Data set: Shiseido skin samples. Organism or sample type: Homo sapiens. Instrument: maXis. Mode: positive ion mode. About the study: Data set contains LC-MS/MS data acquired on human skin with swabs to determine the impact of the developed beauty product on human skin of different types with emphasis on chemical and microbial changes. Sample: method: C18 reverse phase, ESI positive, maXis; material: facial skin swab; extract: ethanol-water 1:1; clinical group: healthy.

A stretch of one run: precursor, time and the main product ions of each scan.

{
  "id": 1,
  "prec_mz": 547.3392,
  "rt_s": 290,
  "peaks": {"103.075": 999, "545.335": 663, "117.090": 366, "336.825": 225, "147.100": 215, "382.875": 212, "519.915": 204, "386.270": 176, "545.278": 173, "142.089": 161, "481.147": 152, "315.183": 150, "348.209": 145, "133.091": 142, "323.194": 139, "243.117": 138, "321.150": 136, "429.930": 132}
}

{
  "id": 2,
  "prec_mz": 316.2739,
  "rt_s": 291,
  "peaks": {"280.263": 999, "298.273": 275, "281.266": 233, "197.186": 161, "250.250": 160, "251.255": 80, "299.277": 72, "262.252": 63, "149.059": 59, "278.243": 54}
}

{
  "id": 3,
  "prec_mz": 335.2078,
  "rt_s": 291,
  "peaks": {"333.203": 999, "227.200": 883, "325.156": 858, "154.998": 816, "221.229": 733, "282.875": 716, "333.169": 716, "223.010": 650, "196.092": 625, "289.137": 600, "301.183": 600, "236.867": 575, "139.117": 558, "265.141": 516, "290.904": 516, "111.080": 508, "281.099": 383, "237.299": 366}
}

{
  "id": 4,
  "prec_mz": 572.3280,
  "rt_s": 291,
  "peaks": {"103.076": 999, "133.088": 993, "161.116": 708, "569.874": 624, "569.332": 555, "191.124": 455, "454.951": 425, "570.372": 419, "405.294": 408, "283.178": 397, "377.109": 391, "273.842": 377, "205.146": 375, "254.147": 366, "202.156": 358, "124.079": 352, "487.859": 341, "260.122": 330}
}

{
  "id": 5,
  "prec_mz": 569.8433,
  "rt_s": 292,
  "peaks": {"147.100": 999, "117.092": 766, "103.072": 742, "133.085": 569, "223.152": 548, "161.113": 381, "265.209": 314, "552.815": 311, "227.131": 304, "561.958": 304, "113.062": 296, "545.296": 280, "165.110": 265, "542.428": 252, "87.041": 249, "465.308": 249, "411.267": 247, "249.164": 236}
}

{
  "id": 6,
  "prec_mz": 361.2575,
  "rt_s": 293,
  "peaks": {"226.217": 999, "227.219": 134, "235.900": 102, "113.071": 80, "359.394": 79, "247.132": 76, "256.258": 76, "282.053": 66, "329.893": 66, "245.162": 63, "248.935": 63, "341.231": 63, "296.874": 57, "256.985": 53, "334.091": 49, "277.980": 48, "338.904": 43, "288.826": 42}
}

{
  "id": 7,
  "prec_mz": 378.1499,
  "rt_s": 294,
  "peaks": {"360.147": 999, "250.002": 237, "184.133": 229, "317.392": 229, "361.162": 225, "131.083": 210, "351.012": 188, "158.085": 180, "145.045": 173, "226.996": 167, "233.163": 163, "232.998": 158, "376.259": 158, "175.966": 152, "259.148": 150, "370.205": 150, "227.958": 146, "331.257": 146}
}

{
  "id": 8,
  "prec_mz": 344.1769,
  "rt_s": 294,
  "peaks": {"162.019": 999, "240.228": 214, "307.180": 97, "306.151": 93, "237.923": 89, "335.909": 86, "153.021": 84, "303.155": 84, "183.170": 83, "97.049": 78, "241.229": 78, "335.026": 75, "226.215": 74, "277.172": 71, "215.026": 69, "163.020": 60, "213.047": 60, "175.108": 56}
}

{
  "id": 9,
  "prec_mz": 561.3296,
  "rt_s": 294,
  "peaks": {"561.337": 999, "133.084": 731, "117.091": 700, "559.349": 543, "147.105": 537, "177.110": 533, "363.200": 506, "463.348": 429, "103.076": 406, "160.088": 402, "448.289": 399, "124.022": 382, "266.849": 375, "335.168": 352, "319.207": 345, "546.336": 332, "281.172": 325, "366.182": 325}
}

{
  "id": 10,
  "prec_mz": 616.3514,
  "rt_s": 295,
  "peaks": {"613.891": 999, "177.109": 567, "378.165": 374, "613.364": 298, "199.050": 291, "614.391": 291, "159.084": 288, "514.040": 274, "557.982": 264, "163.127": 259, "287.159": 254, "434.487": 252, "248.038": 242, "519.151": 235, "239.146": 220, "191.104": 218, "161.115": 210, "178.984": 210}
}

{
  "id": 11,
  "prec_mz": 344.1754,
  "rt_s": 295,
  "peaks": {"162.019": 999, "83.051": 165, "167.109": 152, "240.899": 141, "290.917": 137, "240.233": 127, "323.043": 127, "195.029": 102, "297.103": 102, "314.095": 100, "156.141": 98, "241.104": 95, "271.199": 95, "326.234": 95, "153.064": 94, "326.263": 79, "227.203": 78, "303.028": 72}
}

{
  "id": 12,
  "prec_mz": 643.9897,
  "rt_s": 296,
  "peaks": {"177.110": 999, "641.346": 792, "518.806": 666, "392.841": 661, "134.092": 600, "429.233": 585, "366.800": 580, "191.129": 575, "221.130": 565, "432.407": 545, "529.331": 525, "623.335": 525, "240.243": 515, "546.925": 515, "238.080": 505, "323.141": 505, "596.096": 494, "453.248": 489}
}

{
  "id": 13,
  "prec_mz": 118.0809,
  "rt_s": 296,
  "peaks": {"102.029": 999, "103.703": 307}
}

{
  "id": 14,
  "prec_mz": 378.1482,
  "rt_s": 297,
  "peaks": {"360.148": 999, "369.368": 327, "157.100": 277, "324.133": 271, "214.001": 265, "312.153": 203, "156.076": 200, "227.112": 197, "108.087": 186, "266.174": 171, "273.153": 153, "298.969": 153, "328.174": 153, "300.919": 150, "376.253": 130, "327.137": 100, "326.103": 97, "319.894": 85}
}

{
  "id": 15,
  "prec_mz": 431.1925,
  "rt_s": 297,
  "peaks": {"297.132": 999, "133.062": 960, "134.064": 693, "109.102": 686, "366.878": 580, "374.054": 529, "134.915": 443, "178.074": 423, "165.109": 419, "396.178": 388, "298.275": 376, "229.089": 372, "413.256": 360, "377.165": 349, "371.187": 337, "414.972": 317, "227.115": 313, "300.887": 309}
}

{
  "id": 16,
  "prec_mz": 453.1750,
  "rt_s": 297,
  "peaks": {"99.041": 999, "451.266": 898, "180.111": 844, "273.880": 702, "367.221": 675, "400.162": 669, "434.289": 648, "329.192": 641, "378.155": 641, "410.203": 635, "109.100": 621, "228.144": 608, "393.309": 608, "390.681": 574, "421.217": 547, "374.807": 540, "357.893": 534, "405.290": 513}
}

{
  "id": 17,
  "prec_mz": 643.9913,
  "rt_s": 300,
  "peaks": {"133.084": 999, "641.362": 565, "193.081": 452, "260.261": 411, "199.113": 381, "91.052": 366, "572.079": 347, "270.135": 335, "87.042": 321, "569.256": 317, "103.051": 313, "636.616": 309, "177.117": 298, "451.792": 298, "497.302": 298, "433.226": 294, "637.752": 294, "475.922": 286}
}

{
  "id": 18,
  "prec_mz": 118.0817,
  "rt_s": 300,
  "peaks": {"90.945": 999, "100.022": 793}
}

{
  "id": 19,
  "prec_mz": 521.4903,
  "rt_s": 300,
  "peaks": {"507.507": 999, "519.330": 812, "498.490": 376, "177.112": 372, "249.930": 310, "447.263": 273, "433.227": 258, "229.098": 242, "465.198": 235, "327.202": 231, "298.849": 216, "507.987": 216, "508.497": 211, "155.095": 200, "245.160": 200, "133.083": 187, "346.254": 187, "255.027": 183}
}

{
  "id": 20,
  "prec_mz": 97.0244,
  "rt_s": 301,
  "peaks": {"87.004": 999}
}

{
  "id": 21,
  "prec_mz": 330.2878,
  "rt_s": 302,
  "peaks": {"294.279": 999, "149.063": 324, "298.677": 307, "254.134": 276, "205.119": 266, "307.693": 264, "137.096": 247, "302.179": 240, "125.096": 232, "242.851": 220, "294.250": 220, "201.075": 194, "300.049": 189, "303.196": 186, "256.876": 184, "312.913": 177, "135.116": 169, "313.334": 162}
}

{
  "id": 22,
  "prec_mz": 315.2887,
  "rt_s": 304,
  "peaks": {"254.248": 999, "298.274": 483, "109.063": 174, "255.286": 146, "270.128": 142, "311.117": 116, "261.042": 109, "255.241": 104, "195.084": 100, "281.248": 98, "226.184": 97, "279.189": 90, "280.260": 89, "297.038": 89, "259.166": 80, "299.277": 78, "265.080": 58, "257.141": 53}
}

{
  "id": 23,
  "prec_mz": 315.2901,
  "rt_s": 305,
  "peaks": {"254.247": 999, "298.273": 294, "255.252": 225, "109.070": 130, "91.052": 117, "247.024": 116, "299.209": 109, "140.104": 105, "263.074": 101, "139.166": 91, "139.139": 90, "260.914": 86, "289.079": 86, "263.230": 85, "311.226": 76, "279.194": 71, "149.058": 68, "297.238": 67}
}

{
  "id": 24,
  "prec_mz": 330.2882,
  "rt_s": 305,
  "peaks": {"294.280": 999, "312.290": 350, "295.289": 238, "245.072": 210, "264.272": 187, "202.017": 172, "95.082": 162, "320.138": 159, "267.083": 127, "277.255": 125, "314.293": 113, "271.050": 111, "302.225": 107, "309.169": 94, "262.252": 90, "296.286": 87, "276.273": 79, "292.260": 71}
}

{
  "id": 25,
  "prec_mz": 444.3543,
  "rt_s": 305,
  "peaks": {"117.090": 999, "307.257": 583, "313.834": 498, "85.065": 474, "288.894": 431, "394.195": 400, "218.101": 392, "323.266": 377, "107.085": 373, "103.075": 354, "260.137": 338, "219.140": 330, "95.082": 307, "382.199": 307, "402.048": 307, "356.996": 295, "169.054": 288, "132.962": 284}
}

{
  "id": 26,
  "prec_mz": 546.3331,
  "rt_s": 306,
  "peaks": {"133.085": 999, "89.058": 477, "117.089": 389, "80.056": 382, "102.069": 363, "239.151": 321, "177.112": 309, "87.080": 272, "87.042": 254, "526.506": 248, "543.133": 232, "248.942": 223, "213.147": 221, "331.380": 217, "175.094": 206, "243.152": 205, "546.338": 205, "281.170": 203}
}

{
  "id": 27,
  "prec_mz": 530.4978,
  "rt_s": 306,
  "peaks": {"133.085": 999, "177.110": 536, "89.058": 357, "507.502": 258, "103.075": 242, "509.987": 228, "199.125": 201, "500.177": 190, "498.483": 170, "212.152": 169, "283.169": 154, "117.093": 147, "239.144": 142, "209.149": 140, "163.094": 139, "166.088": 130, "504.193": 130, "376.898": 128}
}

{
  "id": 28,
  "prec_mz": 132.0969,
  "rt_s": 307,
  "peaks": {"86.094": 999, "87.051": 292}
}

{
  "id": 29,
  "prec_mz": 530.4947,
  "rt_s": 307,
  "peaks": {"133.082": 999, "177.111": 373, "232.130": 233, "418.808": 212, "314.190": 199, "191.125": 193, "497.460": 185, "498.485": 185, "415.458": 170, "164.106": 160, "249.147": 157, "498.995": 157, "179.125": 156, "283.182": 154, "401.139": 151, "158.099": 149, "507.500": 143, "351.115": 142}
}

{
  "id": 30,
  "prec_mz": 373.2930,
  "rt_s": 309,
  "peaks": {"254.247": 999, "255.249": 120}
}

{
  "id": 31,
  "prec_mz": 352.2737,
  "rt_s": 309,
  "peaks": {"104.067": 999, "330.803": 500, "313.099": 467, "257.110": 425, "292.198": 420, "300.935": 350, "334.108": 322, "333.212": 308, "295.209": 299, "331.116": 294, "328.921": 285, "220.167": 271, "341.133": 271, "231.086": 252, "332.921": 229, "331.224": 187, "217.024": 173, "317.236": 135}
}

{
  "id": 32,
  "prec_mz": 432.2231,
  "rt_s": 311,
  "peaks": {"119.085": 999, "415.212": 625, "135.079": 394, "416.216": 254, "281.136": 243, "120.087": 177, "298.275": 118, "300.119": 111, "367.150": 96, "417.204": 56, "133.066": 55, "297.129": 54, "107.084": 50, "229.073": 48, "166.043": 47, "277.074": 44}
}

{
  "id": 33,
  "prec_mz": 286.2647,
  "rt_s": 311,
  "peaks": {"268.262": 999, "269.262": 161, "238.251": 151, "107.090": 109, "240.915": 104, "250.253": 101, "268.321": 101, "157.123": 95, "210.036": 94, "269.923": 80, "270.284": 74, "124.993": 59, "269.234": 48}
}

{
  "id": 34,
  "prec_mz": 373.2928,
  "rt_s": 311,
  "peaks": {"254.246": 999, "268.269": 452, "269.269": 315, "255.255": 211, "362.663": 130, "363.976": 125, "371.319": 118, "334.040": 117, "355.309": 117, "215.065": 116, "254.282": 114, "319.133": 109, "356.254": 108, "354.918": 105, "306.854": 98, "293.134": 97, "351.146": 92, "129.054": 90}
}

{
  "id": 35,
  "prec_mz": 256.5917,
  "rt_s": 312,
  "peaks": {"254.096": 999, "146.994": 355, "236.964": 191, "245.095": 188, "111.048": 176, "135.081": 176, "160.034": 176, "247.967": 176, "227.079": 167, "228.100": 155, "236.082": 155, "169.054": 133, "203.022": 118, "160.124": 116, "218.990": 106, "241.214": 49}
}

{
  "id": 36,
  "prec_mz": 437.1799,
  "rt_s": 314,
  "peaks": {"165.123": 999, "435.279": 832, "421.313": 713, "370.158": 652, "183.034": 620, "217.090": 596, "386.920": 577, "291.192": 559, "243.089": 521, "253.115": 503, "285.100": 503, "303.237": 484, "321.137": 478, "83.084": 447, "426.209": 447, "233.150": 428, "275.194": 428, "198.069": 422}
}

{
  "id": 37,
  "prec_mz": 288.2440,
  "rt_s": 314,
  "peaks": {"227.200": 999, "106.084": 835, "228.887": 477, "222.932": 457, "271.244": 452, "265.059": 353, "88.074": 338, "111.114": 338}
}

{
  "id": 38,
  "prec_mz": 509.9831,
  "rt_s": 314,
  "peaks": {"498.492": 999, "507.508": 843, "229.924": 480, "89.057": 452, "161.120": 436, "395.488": 436, "501.283": 388, "124.080": 375, "117.105": 363, "424.479": 356, "209.129": 347, "433.954": 344, "251.085": 340, "165.085": 312, "155.061": 302, "508.302": 299, "142.080": 293, "95.004": 286}
}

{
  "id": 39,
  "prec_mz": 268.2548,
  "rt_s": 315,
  "peaks": {"248.114": 999, "212.103": 991, "253.130": 810, "152.979": 729, "260.904": 729, "224.888": 663, "250.923": 631, "193.193": 532, "249.034": 532, "77.088": 139}
}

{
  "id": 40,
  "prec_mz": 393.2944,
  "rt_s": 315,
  "peaks": {"241.162": 999, "268.269": 857, "372.840": 776, "328.838": 731, "295.166": 708, "290.244": 701, "335.293": 671, "353.937": 671, "258.214": 634, "331.227": 619, "317.260": 597, "202.054": 574, "336.301": 574, "127.079": 559, "355.230": 559, "330.129": 545, "277.092": 537, "245.068": 515}
}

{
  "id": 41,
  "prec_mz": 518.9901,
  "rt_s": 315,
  "peaks": {"507.491": 999, "498.483": 625, "133.084": 572, "517.279": 473, "144.076": 447, "517.308": 413, "248.968": 374, "335.177": 361, "151.031": 327, "227.946": 327, "272.129": 327, "406.885": 327, "515.976": 327, "469.815": 324, "417.831": 321, "95.008": 314, "268.265": 308, "415.283": 291}
}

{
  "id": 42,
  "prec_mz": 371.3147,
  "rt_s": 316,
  "peaks": {"268.263": 999, "269.266": 131}
}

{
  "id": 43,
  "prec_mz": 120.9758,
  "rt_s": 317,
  "peaks": {"102.969": 999, "84.952": 395, "84.988": 317}
}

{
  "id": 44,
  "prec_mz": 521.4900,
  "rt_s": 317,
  "peaks": {"519.331": 999, "498.495": 465, "507.500": 465, "508.504": 314, "453.943": 281, "377.997": 226, "278.142": 225, "429.172": 221, "425.980": 209, "475.157": 207, "327.204": 197, "184.075": 195, "165.094": 193, "296.079": 188, "240.159": 186, "381.217": 179, "437.021": 176, "216.173": 174}
}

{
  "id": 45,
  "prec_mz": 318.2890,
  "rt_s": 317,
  "peaks": {"300.303": 999, "264.256": 989, "204.078": 950, "316.324": 803, "202.098": 764, "226.117": 735, "298.937": 676, "217.075": 607, "275.009": 588, "282.282": 568, "267.990": 509, "99.133": 500, "272.927": 362, "98.957": 343, "259.162": 196}
}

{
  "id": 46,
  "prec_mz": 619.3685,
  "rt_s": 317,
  "peaks": {"617.370": 999, "133.085": 734, "355.249": 543, "558.014": 535, "103.072": 521, "177.115": 512, "175.138": 507, "117.094": 484, "309.957": 481, "393.978": 450, "161.116": 407, "89.059": 384, "540.003": 359, "258.920": 324, "424.213": 319, "277.028": 316, "233.175": 307, "377.231": 305}
}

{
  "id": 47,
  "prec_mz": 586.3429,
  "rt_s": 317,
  "peaks": {"583.352": 999, "117.090": 722, "583.891": 552, "103.074": 534, "133.087": 441, "576.835": 423, "576.904": 401, "485.275": 383, "87.039": 371, "561.353": 362, "238.151": 359, "414.789": 356, "357.770": 338, "402.117": 338, "584.329": 326, "499.230": 323, "398.255": 320, "452.313": 320}
}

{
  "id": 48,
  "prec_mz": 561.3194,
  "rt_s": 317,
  "peaks": {"117.090": 999, "559.331": 685, "559.356": 685, "103.074": 583, "133.092": 492, "266.149": 420, "283.194": 394, "103.093": 379, "245.158": 363, "89.059": 360, "206.150": 352, "496.254": 344, "334.190": 340, "429.331": 340, "191.097": 322, "553.804": 322, "339.255": 310, "382.146": 310}
}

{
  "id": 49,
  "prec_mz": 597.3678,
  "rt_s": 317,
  "peaks": {"103.075": 999, "117.090": 812, "133.087": 391, "131.106": 365, "243.115": 365, "147.103": 310, "115.074": 282, "289.154": 259, "323.152": 256, "119.086": 245, "266.168": 245, "457.898": 219, "329.145": 213, "105.083": 211, "253.149": 211, "437.265": 211, "464.847": 209, "375.138": 200}
}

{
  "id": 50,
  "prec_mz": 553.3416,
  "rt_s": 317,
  "peaks": {"117.086": 999, "551.273": 995, "133.080": 681, "333.176": 654, "551.330": 596, "193.121": 564, "355.857": 564, "197.111": 556, "551.343": 556, "175.133": 511, "245.141": 470, "263.187": 466, "219.158": 461, "470.977": 461, "131.102": 457, "491.312": 448, "426.847": 443, "103.073": 435}
}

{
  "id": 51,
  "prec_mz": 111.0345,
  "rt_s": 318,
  "peaks": {"97.026": 999, "99.012": 674, "91.028": 650, "88.024": 364, "100.027": 343, "79.019": 257, "90.946": 253, "93.953": 245, "74.973": 116}
}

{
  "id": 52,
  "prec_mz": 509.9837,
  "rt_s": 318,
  "peaks": {"498.493": 999, "147.101": 758, "117.089": 745, "508.000": 592, "440.179": 524, "262.872": 495, "233.094": 487, "338.182": 487, "507.516": 487, "404.488": 451, "165.088": 439, "399.286": 415, "103.072": 403, "347.211": 395, "213.146": 383, "107.062": 370, "191.129": 367, "397.254": 367}
}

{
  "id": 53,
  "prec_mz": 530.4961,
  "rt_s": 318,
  "peaks": {"507.489": 999, "133.083": 775, "103.072": 665, "365.729": 614, "175.109": 572, "257.135": 572, "117.093": 559, "124.081": 554, "390.284": 554, "528.522": 546, "498.660": 533, "119.072": 525, "175.158": 516, "310.179": 500, "371.105": 500, "525.297": 500, "498.496": 495, "115.072": 470}
}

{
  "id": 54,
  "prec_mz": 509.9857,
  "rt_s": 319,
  "peaks": {"498.492": 999, "507.497": 904, "498.996": 464, "507.995": 396, "117.089": 305, "442.490": 297, "89.057": 295, "121.037": 250, "361.208": 231, "133.115": 229, "301.340": 229, "249.182": 225, "285.102": 225, "359.289": 219, "507.266": 217, "191.125": 215, "501.714": 213, "103.074": 211}
}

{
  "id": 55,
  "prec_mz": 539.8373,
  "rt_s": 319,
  "peaks": {"507.497": 999, "147.098": 845, "394.074": 731, "175.963": 702, "117.094": 697, "519.003": 685, "342.205": 622, "127.141": 617, "371.830": 617, "243.139": 611, "404.492": 605, "198.136": 594, "520.334": 594, "95.084": 582, "139.030": 565, "272.153": 565, "476.293": 565, "537.820": 565}
}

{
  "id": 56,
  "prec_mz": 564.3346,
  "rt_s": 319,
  "peaks": {"561.345": 999, "371.355": 719, "518.784": 708, "177.113": 642, "561.404": 627, "415.255": 551, "517.324": 540, "438.151": 535, "297.673": 520, "108.087": 510, "229.001": 510, "317.199": 474, "259.177": 464, "89.061": 459, "381.188": 454, "502.294": 454, "131.109": 433, "289.167": 433}
}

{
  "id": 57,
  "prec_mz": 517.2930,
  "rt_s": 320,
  "peaks": {"89.059": 999, "507.487": 911, "216.137": 848, "117.094": 621, "465.205": 546, "515.281": 542, "179.113": 537, "467.477": 525, "189.121": 466, "498.492": 441, "458.205": 437, "103.074": 432, "107.071": 420, "508.024": 407, "431.891": 403, "343.233": 394, "419.240": 390, "261.040": 378}
}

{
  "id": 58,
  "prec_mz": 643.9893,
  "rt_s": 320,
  "peaks": {"133.087": 999, "641.355": 788, "89.083": 774, "89.058": 744, "177.116": 744, "624.051": 617, "87.050": 583, "321.109": 583, "134.092": 578, "567.285": 578, "378.113": 553, "453.261": 534, "573.713": 514, "412.497": 485, "307.155": 450, "135.098": 431, "330.091": 431, "524.461": 421}
}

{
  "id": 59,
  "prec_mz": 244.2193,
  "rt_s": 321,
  "peaks": {"227.206": 999, "191.942": 736, "102.091": 558, "99.129": 85}
}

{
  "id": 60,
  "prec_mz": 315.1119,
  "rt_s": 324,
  "peaks": {"149.059": 999, "150.062": 114, "105.033": 106}
}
